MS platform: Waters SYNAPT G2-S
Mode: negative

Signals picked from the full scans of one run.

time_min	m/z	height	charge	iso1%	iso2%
4.11	477.102	7.3e2	-	-	-
4.11	433.111	3.6e2	-	-	-
4.11	230.085	3.5e2	-	-	-
4.11	270.064	3.5e2	-	-	-
4.11	241.109	2.7e2	-	-	-
4.11	265.109	2.5e2	-	-	-
4.13	418.208	1.6e3	-	-	-
4.13	184.097	1.6e3	-	-	-
4.13	228.124	8.5e2	-	-	-
4.13	196.098	7.9e2	-	-	-
4.13	429.212	7.2e2	-	-	-
4.13	193.034	7.0e2	-	-	-
4.13	399.166	6.4e2	-	-	-
4.13	411.079	5.8e2	-	-	-
4.13	323.057	2.8e2	-	-	-
4.13	313.167	2.3e2	-	-	-
4.15	389.145	2.2e3	-	-	-
4.15	383.171	8.7e2	-	-	-
4.15	186.113	6.6e2	-	-	-
4.15	375.166	6.1e2	1	25	-
4.15	294.138	5.7e2	-	-	-
4.15	295.130	5.1e2	-	-	-
4.15	281.139	3.8e2	-	-	-
4.15	441.086	2.7e2	-	-	-
4.16	266.103	1.7e3	-	-	-
4.16	305.124	1.3e3	-	-	-
4.16	239.128	9.7e2	-	-	-
4.16	297.098	9.4e2	-	-	-
4.16	433.243	5.9e2	-	-	-
4.16	255.123	4.7e2	-	-	-
4.16	267.122	4.7e2	-	-	-
4.16	491.082	3.6e2	1	43	-
4.16	411.166	3.5e2	-	-	-
4.16	286.035	3.1e2	-	-	-
4.16	519.152	2.3e2	-	-	-
4.16	160.040	2.3e2	-	-	-
4.16	391.149	2.2e2	-	-	-
4.18	263.129	2.8e3	-	-	-
4.18	219.138	1.3e3	-	-	-
4.18	139.076	1.1e3	-	-	-
4.18	331.116	8.6e2	-	-	-
4.18	199.097	7.9e2	-	-	-
4.18	289.129	7.9e2	-	-	-
4.18	405.214	7.0e2	-	-	-
4.18	435.226	2.3e2	-	-	-
4.20	455.151	9.7e2	-	-	-
4.20	516.090	6.6e2	-	-	-
4.20	511.123	6.3e2	-	-	-
4.20	201.113	6.2e2	-	-	-
4.20	242.043	6.1e2	-	-	-
4.20	130.066	5.2e2	-	-	-
4.20	201.128	4.7e2	-	-	-
4.20	463.123	4.1e2	-	-	-
4.20	174.056	4.0e2	-	-	-
4.20	622.287	3.9e2	-	-	-
4.20	236.090	3.5e2	-	-	-
4.20	242.997	3.1e2	-	-	-
4.20	285.133	2.7e2	-	-	-
4.22	173.081	2.6e3	-	-	-
4.22	377.180	1.0e3	-	-	-
4.22	129.091	8.4e2	-	-	-
4.22	270.061	8.1e2	-	-	-
4.22	265.143	4.1e2	-	-	-
4.24	371.170	2.0e3	-	-	-
4.24	251.128	1.0e3	-	-	-
4.24	252.034	9.3e2	-	-	-
4.24	383.170	7.7e2	-	-	-
4.24	429.176	5.0e2	-	-	-
4.24	439.158	2.6e2	-	-	-
4.24	349.185	2.5e2	-	-	-
4.24	381.017	2.5e2	-	-	-
4.24	435.136	2.2e2	-	-	-
4.26	389.145	4.0e3	1	23	-
4.26	515.087	2.4e3	-	-	-
4.26	411.126	1.0e3	-	-	-
4.26	262.069	9.9e2	-	-	-
4.26	736.156	7.4e2	-	-	-
4.26	428.194	7.2e2	-	-	-
4.26	243.124	7.1e2	-	-	-
4.26	278.103	7.0e2	-	-	-
4.26	391.197	6.6e2	-	-	-
4.26	213.113	4.2e2	-	-	-
4.26	219.066	2.7e2	-	-	-
4.26	349.149	2.6e2	-	-	-
4.26	347.208	2.3e2	-	-	-
4.28	184.097	1.4e3	-	-	-
4.28	311.056	1.3e3	-	-	-
4.28	337.035	6.8e2	-	-	-
4.28	172.076	4.6e2	-	-	-
4.28	473.109	4.5e2	-	-	-
4.28	254.103	3.9e2	-	-	-
4.28	311.148	3.6e2	-	-	-
4.28	336.054	3.3e2	-	-	-
4.28	399.127	3.2e2	-	-	-
4.30	361.150	3.1e3	1	23	-
4.30	903.293	2.5e3	-	-	-
4.30	171.102	2.0e3	-	-	-
4.30	626.226	9.3e2	1	32	-
4.30	373.149	7.8e2	-	-	-
4.30	359.170	7.4e2	-	-	-
4.30	315.181	4.0e2	-	-	-
4.30	333.008	3.4e2	-	-	-
4.30	517.092	2.9e2	-	-	-
4.30	127.113	2.8e2	-	-	-
4.30	215.128	2.5e2	-	-	-
4.30	301.165	2.4e2	-	-	-
4.30	367.177	2.4e2	-	-	-
4.31	254.139	1.3e3	-	-	-
4.31	604.244	1.2e3	-	-	-
4.31	515.146	9.4e2	-	-	-
4.31	431.192	7.2e2	-	-	-
4.31	485.113	6.8e2	-	-	-
4.31	469.147	6.4e2	-	-	-
4.31	521.162	5.9e2	-	-	-
4.31	259.108	3.9e2	-	-	-
4.31	443.145	2.8e2	-	-	-
4.31	654.255	2.4e2	-	-	-
4.33	345.156	6.6e2	-	-	-
4.33	153.092	6.4e2	-	-	-
4.33	271.120	4.3e2	-	-	-
4.33	505.138	3.6e2	-	-	-
4.33	377.183	3.5e2	-	-	-
4.35	243.080	1.4e3	-	-	-
4.35	455.096	8.7e2	-	-	-
4.35	323.060	5.2e2	-	-	-
4.35	273.077	5.1e2	-	-	-
4.35	227.129	4.2e2	-	-	-
4.35	443.192	3.1e2	-	-	-
4.35	349.162	2.4e2	-	-	-
4.36	345.119	3.6e3	1	19	-
4.36	277.129	1.3e3	-	-	-
4.36	199.097	1.3e3	-	-	-
4.36	292.116	1.2e3	-	-	-
4.36	347.136	9.2e2	-	-	-
4.36	157.123	5.7e2	-	-	-
4.36	214.110	3.9e2	-	-	-
4.36	169.087	3.2e2	-	-	-
4.36	299.152	3.0e2	-	-	-
4.36	379.011	2.2e2	-	-	-
4.38	385.150	3.0e3	1	19	-
4.38	284.150	1.7e3	-	-	-
4.38	485.169	1.3e3	-	-	-
4.38	245.139	9.0e2	-	-	-
4.38	155.107	8.4e2	-	-	-
4.38	193.034	7.4e2	-	-	-
4.38	221.081	7.3e2	-	-	-
4.38	405.177	6.4e2	1	24	-
4.38	277.165	6.4e2	-	-	-
4.38	407.132	5.6e2	-	-	-
4.38	407.193	4.6e2	-	-	-
4.38	441.177	4.2e2	-	-	-
4.38	401.217	3.4e2	-	-	-
4.38	163.040	2.2e2	-	-	-
4.40	321.155	2.4e3	1	16	-
4.40	137.024	1.6e3	-	-	-
4.40	489.068	9.5e2	-	-	-
4.40	271.155	7.6e2	-	-	-
4.40	485.163	7.6e2	-	-	-
4.40	337.042	4.9e2	-	-	-
4.40	319.071	3.1e2	-	-	-
4.40	294.135	2.8e2	-	-	-
4.40	125.096	2.7e2	-	-	-
4.43	459.093	1.0e3	1	37	-
4.43	656.297	8.4e2	1	42	-
4.43	633.292	7.6e2	2	63	-
4.43	265.145	6.1e2	1	26	-
4.43	223.098	5.6e2	-	-	-
4.43	306.138	4.2e2	-	-	-
4.43	399.164	2.2e2	-	-	-
4.43	395.170	2.1e2	-	-	-
4.44	435.224	3.0e3	1	31	-
4.44	254.103	1.7e3	-	-	-
4.44	261.113	8.2e2	-	-	-
4.44	529.135	7.4e2	-	-	-
4.44	509.040	6.3e2	-	-	-
4.44	256.155	3.4e2	-	-	-
4.44	297.170	2.9e2	-	-	-
4.44	325.166	2.4e2	-	-	-
4.44	409.210	2.3e2	-	-	-
4.44	259.995	2.2e2	-	-	-
4.46	230.139	1.7e3	-	-	-
4.46	185.118	1.3e3	-	-	-
4.46	283.119	1.1e3	-	-	-
4.46	285.170	9.1e2	-	-	-
4.46	449.109	9.0e2	1	39	-
4.46	271.116	5.2e2	-	-	-
4.46	236.083	3.1e2	-	-	-
4.46	283.155	2.8e2	-	-	-
4.46	138.029	2.3e2	-	-	-
4.46	598.130	2.2e2	-	-	-
4.48	433.207	1.0e3	-	-	-
4.48	194.045	8.6e2	1	20	-
4.48	241.144	7.2e2	-	-	-
4.48	387.200	7.2e2	-	-	-
4.48	299.187	6.0e2	-	-	-
4.48	381.131	5.8e2	-	-	-
4.48	301.147	4.5e2	-	-	-
4.48	225.113	3.8e2	-	-	-
4.48	317.197	3.1e2	-	-	-
4.48	106.066	2.2e2	-	-	-
